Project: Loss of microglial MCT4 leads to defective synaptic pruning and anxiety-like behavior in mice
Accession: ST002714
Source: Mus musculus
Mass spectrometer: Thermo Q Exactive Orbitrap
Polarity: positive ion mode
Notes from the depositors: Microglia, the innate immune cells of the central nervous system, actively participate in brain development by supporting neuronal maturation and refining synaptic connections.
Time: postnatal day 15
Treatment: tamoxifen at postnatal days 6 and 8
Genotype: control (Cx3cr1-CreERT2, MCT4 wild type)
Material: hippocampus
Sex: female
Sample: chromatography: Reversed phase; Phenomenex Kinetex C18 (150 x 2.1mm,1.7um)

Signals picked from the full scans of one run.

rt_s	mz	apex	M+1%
182	856.585	4.8e3	-
182	81.617	4.7e3	-
182	84.945	4.6e3	-
182	301.285	4.5e3	-
182	643.588	4.0e3	-
182	83.280	4.0e3	-
182	172.103	3.8e3	-
182	334.311	3.8e3	-
182	226.159	3.4e3	-
182	718.539	3.1e3	-
182	98.071	3.0e3	-
182	87.836	3.0e3	-
182	112.021	3.0e3	-
182	89.729	2.9e3	-
182	81.729	2.7e3	-
182	164.137	2.7e3	-
182	170.090	2.7e3	-
182	85.393	2.7e3	-
182	414.333	2.6e3	-
182	419.250	2.5e3	-
182	82.279	2.3e3	-
182	136.048	2.3e3	-
182	812.609	3.7e4	-
182	384.348	2.8e4	29
182	522.356	2.2e4	31
182	338.342	2.0e4	30
182	836.617	1.3e4	-
182	838.631	8.9e3	66
182	731.607	8.8e3	-
182	89.617	5.7e3	-
182	90.177	5.2e3	-
182	718.575	4.6e3	44
182	84.731	4.0e3	-
182	666.604	3.9e3	-
182	252.175	3.0e3	-
182	86.058	2.9e3	-
182	87.174	2.6e3	-
182	885.547	2.3e3	-
182	85.169	2.2e3	-
183	296.295	1.9e4	-
183	230.248	4.8e3	-
183	406.329	4.1e3	-
183	381.316	3.5e3	-
183	401.728	2.6e3	-
185	397.311	4.4e3	-
185	87.398	3.1e3	-
185	89.953	2.9e3	-
185	84.731	2.8e3	-
185	826.569	2.3e3	-
186	399.326	1.2e4	41
187	89.841	6.8e3	-
187	199.181	6.2e3	-
187	90.177	4.2e3	-
187	87.399	3.8e3	-
187	89.953	3.2e3	-
187	84.945	3.0e3	-
187	142.123	2.2e3	-
188	663.454	1.0e4	45
188	140.011	7.3e3	-
188	184.112	4.0e3	-
188	814.630	3.8e3	-
188	681.485	3.6e3	-
188	701.410	3.5e3	-
188	716.523	2.8e3	-
188	132.056	2.7e3	-
188	89.729	2.7e3	-
188	198.128	2.5e3	-
188	667.607	2.4e3	-
188	819.574	2.3e3	-
188	114.066	9.4e4	-
188	74.071	8.7e4	-
188	110.020	5.0e4	-
188	152.022	7.4e3	-
188	156.042	4.8e3	-
188	155.154	3.8e3	-
188	132.048	3.8e3	-
189	84.044	5.8e4	-
189	365.321	1.2e4	-
189	137.046	1.1e4	-
189	296.295	6.2e3	-
189	110.522	4.6e3	-
189	288.290	3.2e3	-
189	825.560	2.3e3	-
189	132.035	2.4e3	-
190	771.514	4.6e3	-
190	110.020	5.7e4	-
190	381.316	2.7e4	30
190	342.337	6.4e3	-
190	680.481	5.0e3	-
190	90.177	4.2e3	-
190	84.731	3.6e3	-
190	81.617	3.4e3	-
190	866.529	2.9e3	-
191	101.071	6.6e5	5
191	170.097	4.8e5	12
191	146.981	3.8e5	-
191	153.139	1.2e5	-
191	104.107	9.9e4	-
191	116.107	5.3e4	-
191	74.071	4.7e4	-
